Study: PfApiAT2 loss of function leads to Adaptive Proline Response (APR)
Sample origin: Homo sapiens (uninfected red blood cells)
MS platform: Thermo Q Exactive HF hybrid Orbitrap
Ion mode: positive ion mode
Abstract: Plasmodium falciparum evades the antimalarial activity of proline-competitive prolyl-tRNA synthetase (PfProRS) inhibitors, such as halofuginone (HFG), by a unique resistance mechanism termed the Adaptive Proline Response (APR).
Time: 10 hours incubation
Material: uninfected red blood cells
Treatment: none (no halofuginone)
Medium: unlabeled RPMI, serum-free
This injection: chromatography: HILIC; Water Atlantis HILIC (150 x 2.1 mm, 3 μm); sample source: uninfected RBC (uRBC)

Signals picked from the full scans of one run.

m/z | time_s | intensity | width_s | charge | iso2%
682.361 | 100 | 2.9e6 | 4 | 1 | 9
637.304 | 101 | 2.0e7 | 5 | 1 | 9
654.330 | 101 | 2.0e7 | 5 | 1 | 8
393.289 | 102 | 2.8e6 | 5 | - | -
391.283 | 103 | 7.2e7 | 5 | 1 | -
149.023 | 103 | 3.2e7 | 5 | 1 | 1
413.265 | 103 | 1.1e7 | 4 | 1 | 3
279.158 | 103 | 8.2e6 | 5 | 1 | 2
436.341 | 103 | 4.0e6 | 4 | 1 | 5
167.034 | 103 | 3.4e6 | 5 | - | -
429.372 | 106 | 7.6e6 | 7 | 1 | 5
250.987 | 108 | 4.8e6 | 5 | 1 | -
161.132 | 108 | 3.0e6 | 3 | 1 | -
369.351 | 109 | 3.7e8 | 3 | 1 | 4
397.382 | 109 | 3.4e6 | 3 | 1 | 6
421.316 | 109 | 4.0e6 | 4 | 1 | 6
462.201 | 109 | 3.7e6 | 4 | 1 | -
279.112 | 111 | 3.0e6 | 5 | - | -
563.264 | 111 | 4.3e6 | 2 | 1 | 8
648.627 | 112 | 1.7e7 | 3 | 1 | 11
630.617 | 112 | 1.3e7 | 3 | 1 | 11
646.612 | 112 | 2.0e7 | 3 | 1 | -
628.601 | 112 | 1.5e7 | 3 | 1 | -
597.270 | 112 | 4.3e6 | 3 | 1 | 7
620.596 | 112 | 3.3e6 | 3 | 1 | 12
267.171 | 113 | 4.2e6 | 3 | 1 | -
401.340 | 113 | 3.8e6 | 4 | - | -
641.259 | 114 | 5.8e6 | 4 | 1 | 9
269.128 | 115 | 4.6e6 | 7 | 1 | -
520.508 | 115 | 4.5e6 | 2 | 1 | 6
538.519 | 115 | 3.8e6 | 2 | 1 | 8
460.268 | 116 | 1.6e7 | 3 | 1 | 5
453.166 | 116 | 3.2e6 | 3 | 1 | -
415.210 | 116 | 1.7e8 | 3 | 1 | 4
432.237 | 116 | 4.4e7 | 3 | 1 | 5
119.086 | 116 | 2.0e7 | 3 | 1 | -
281.138 | 116 | 8.3e6 | 3 | 1 | 6
135.080 | 116 | 5.0e6 | 3 | 1 | -
437.192 | 117 | 3.0e7 | 3 | 1 | 4
338.341 | 117 | 2.4e8 | 3 | 1 | 3
387.192 | 117 | 3.4e6 | 3 | 1 | -
675.674 | 118 | 1.6e7 | 3 | 1 | 12
360.323 | 118 | 5.1e6 | 3 | 1 | 3
228.195 | 118 | 5.2e6 | 4 | 1 | -
226.180 | 118 | 4.1e6 | 3 | 1 | -
244.190 | 118 | 3.2e6 | 3 | 1 | -
310.310 | 119 | 3.4e6 | 3 | 1 | -
354.336 | 121 | 7.1e6 | 3 | 1 | 3
429.190 | 121 | 4.1e6 | 2 | 1 | -
352.320 | 122 | 1.5e7 | 3 | 1 | 2
158.154 | 122 | 2.2e7 | 2 | 1 | -
355.062 | 122 | 1.8e7 | 3 | 1 | 4
336.325 | 123 | 1.0e7 | 3 | 1 | -
228.195 | 124 | 1.7e8 | 2 | 1 | 1
315.133 | 124 | 1.4e7 | 3 | 1 | 2
256.226 | 124 | 9.1e6 | 2 | 1 | -
175.148 | 124 | 7.3e6 | 2 | 1 | -
255.112 | 124 | 7.0e6 | 3 | - | -
214.180 | 124 | 2.7e7 | 2 | 1 | -
211.169 | 124 | 1.4e7 | 2 | 1 | -
244.190 | 124 | 1.0e7 | 2 | 1 | -
291.195 | 124 | 8.7e6 | 2 | 1 | 8
327.216 | 124 | 5.2e6 | 2 | 1 | -
345.226 | 124 | 4.6e6 | 2 | 1 | -
309.205 | 124 | 4.6e6 | 2 | 1 | -
198.185 | 124 | 3.7e6 | 9 | 1 | -
431.206 | 124 | 3.7e6 | 2 | 1 | 5
333.144 | 124 | 3.2e6 | 2 | 1 | -
197.153 | 124 | 2.9e6 | 2 | 1 | -
226.180 | 124 | 2.0e7 | 2 | 1 | 5
193.158 | 124 | 1.3e7 | 2 | 1 | -
301.117 | 124 | 9.7e6 | 2 | 1 | -
216.195 | 124 | 5.8e6 | 2 | 1 | -
242.211 | 124 | 5.5e6 | 2 | 1 | -
186.221 | 130 | 8.3e7 | 8 | 1 | 1
334.310 | 130 | 8.2e7 | 8 | 1 | 3
188.066 | 130 | 2.3e7 | 8 | 1 | 1
231.072 | 130 | 1.9e7 | 8 | 1 | 1
156.040 | 130 | 1.2e7 | 7 | 1 | 1
199.046 | 130 | 8.4e6 | 8 | 1 | -
202.216 | 130 | 3.5e6 | 8 | 1 | -
124.087 | 130 | 3.2e6 | 2 | - | -
74.096 | 134 | 5.3e6 | 5 | - | -
74.096 | 137 | 5.6e6 | 3 | - | -
74.096 | 139 | 5.4e6 | 9 | 1 | -
124.087 | 141 | 5.3e6 | 12 | 1 | -
124.087 | 144 | 5.4e6 | 37 | - | -
193.158 | 144 | 3.4e6 | 5 | 1 | -
228.195 | 145 | 4.4e7 | 5 | 1 | 1
211.169 | 145 | 3.8e6 | 5 | 1 | -
214.180 | 146 | 1.0e7 | 4 | 1 | 1
244.190 | 146 | 4.7e6 | 3 | 1 | -
226.180 | 147 | 8.4e6 | 4 | 1 | -
188.066 | 148 | 1.2e7 | 9 | - | -
231.072 | 148 | 1.1e7 | 9 | 1 | 1
156.040 | 148 | 5.4e6 | 9 | 1 | -
301.117 | 148 | 4.6e6 | 13 | 1 | 2
199.046 | 148 | 3.9e6 | 9 | - | -
74.096 | 149 | 5.2e6 | 10 | - | -
74.096 | 158 | 3.5e6 | 14 | - | -
216.195 | 159 | 3.9e6 | 13 | - | -
217.056 | 169 | 3.8e6 | 6 | 1 | -
174.051 | 169 | 5.2e6 | 5 | 1 | -
614.179 | 178 | 4.7e6 | 19 | 1 | -
616.175 | 178 | 7.3e7 | 19 | 1 | 8
669.178 | 178 | 3.0e7 | 19 | 1 | 35
652.152 | 178 | 9.4e6 | 19 | 1 | 33
124.087 | 179 | 3.3e6 | 1 | - | -
174.051 | 190 | 3.6e6 | 7 | - | -
174.051 | 192 | 3.4e6 | 4 | - | -
347.123 | 202 | 3.1e6 | 17 | - | -
114.092 | 213 | 2.9e7 | 18 | - | -
74.096 | 217 | 2.9e6 | 3 | - | -
80.049 | 218 | 8.0e6 | 3 | 1 | -
80.049 | 222 | 1.1e7 | 6 | - | -
80.049 | 227 | 8.8e6 | 5 | - | -
124.087 | 228 | 3.8e6 | 5 | - | -
123.055 | 229 | 3.1e6 | 2 | - | -
124.087 | 231 | 3.9e6 | 8 | 1 | -
123.055 | 231 | 3.4e6 | 7 | 1 | -
74.096 | 233 | 3.1e6 | 8 | - | -
130.159 | 236 | 3.5e6 | 4 | - | -
130.159 | 238 | 3.9e6 | 2 | - | -
130.159 | 240 | 4.2e6 | 1 | - | -
130.159 | 242 | 6.8e6 | 4 | - | -
124.087 | 242 | 4.6e6 | 24 | - | -
108.081 | 244 | 3.0e6 | 5 | - | -
74.096 | 245 | 3.2e6 | 7 | - | -
74.096 | 248 | 3.4e6 | 3 | - | -
108.081 | 251 | 3.0e6 | 5 | - | -
74.096 | 253 | 3.3e6 | 4 | - | -
108.081 | 255 | 3.1e6 | 4 | - | -
74.096 | 257 | 3.4e6 | 3 | - | -
74.096 | 259 | 3.4e6 | 2 | - | -
108.081 | 259 | 2.9e6 | 2 | - | -
74.096 | 261 | 3.7e6 | 6 | - | -
195.122 | 262 | 3.7e6 | 14 | - | -
108.081 | 262 | 3.7e6 | 5 | 1 | -
124.087 | 262 | 3.5e6 | 5 | - | -
616.175 | 263 | 4.4e6 | 2 | 1 | 8
124.087 | 266 | 3.1e6 | 2 | - | -
74.096 | 267 | 3.7e6 | 4 | - | -
74.096 | 270 | 3.7e6 | 2 | - | -
108.081 | 272 | 4.2e6 | 9 | - | -
74.096 | 272 | 4.0e6 | 6 | - | -
130.159 | 276 | 1.4e7 | 26 | - | -
74.096 | 277 | 3.5e6 | 2 | - | -
334.309 | 279 | 4.2e8 | 12 | 1 | 3
74.096 | 279 | 3.8e6 | 1 | - | -
215.093 | 280 | 4.1e6 | 222 | - | -
186.221 | 283 | 5.8e8 | 15 | 1 | 1
202.216 | 283 | 1.7e7 | 13 | 1 | -
407.412 | 283 | 2.9e6 | 10 | 1 | -
158.027 | 284 | 6.3e6 | 82 | 1 | -
284.330 | 285 | 1.2e8 | 7 | 1 | 2
74.096 | 285 | 6.6e6 | 6 | - | -
316.320 | 285 | 3.0e6 | 6 | 1 | 6
131.162 | 285 | 2.8e6 | 5 | 1 | -
108.081 | 286 | 5.7e6 | 1 | - | -
130.159 | 287 | 3.7e7 | 8 | 1 | -
288.289 | 287 | 1.5e7 | 7 | 1 | 2
258.279 | 287 | 8.2e6 | 7 | - | -
74.096 | 287 | 7.4e6 | 2 | - | -
131.162 | 287 | 3.3e6 | 4 | - | -
74.096 | 289 | 9.0e6 | 3 | - | -
577.518 | 293 | 5.8e6 | 2 | 1 | 8
575.502 | 293 | 5.0e6 | 2 | 1 | -
603.534 | 293 | 3.4e6 | 2 | 1 | -
74.096 | 294 | 2.1e7 | 4 | - | -
180.086 | 294 | 5.2e6 | 2 | 1 | -
145.049 | 294 | 4.4e6 | 2 | 1 | -
85.028 | 294 | 3.7e6 | 3 | 1 | -
198.097 | 294 | 3.2e6 | 2 | 1 | -
127.039 | 294 | 3.1e6 | 2 | 1 | -
74.096 | 294 | 2.7e7 | 1 | - | -
137.045 | 294 | 1.9e7 | 2 | 1 | -
102.128 | 295 | 4.9e6 | 16 | 1 | -
74.096 | 296 | 2.5e7 | 1 | 1 | -
697.209 | 296 | 8.3e6 | 7 | 1 | 35
74.096 | 296 | 2.6e7 | 4 | 1 | -
616.175 | 297 | 2.3e7 | 10 | 1 | 8
74.096 | 300 | 1.7e7 | 1 | - | -
74.096 | 301 | 2.0e7 | 3 | - | -
186.221 | 301 | 9.8e6 | 16 | 1 | -
74.096 | 302 | 1.6e7 | 3 | - | -
74.096 | 306 | 1.6e7 | 2 | 1 | -
74.096 | 308 | 1.3e7 | 5 | - | -
74.096 | 313 | 1.1e7 | 1 | - | -
74.096 | 315 | 1.3e7 | 4 | - | -
74.096 | 319 | 1.1e7 | 2 | 1 | -
186.221 | 321 | 4.6e6 | 6 | - | -
74.096 | 322 | 1.0e7 | 6 | - | -
158.027 | 324 | 4.9e6 | 9 | - | -
74.096 | 326 | 5.0e6 | 1 | - | -
776.556 | 326 | 6.6e6 | 4 | 1 | -
778.571 | 327 | 6.2e6 | 5 | - | -
74.096 | 327 | 3.7e6 | 4 | - | -
780.587 | 327 | 6.1e6 | 4 | 1 | -
779.575 | 328 | 3.0e6 | 5 | - | -
752.556 | 328 | 2.3e7 | 4 | 1 | 12
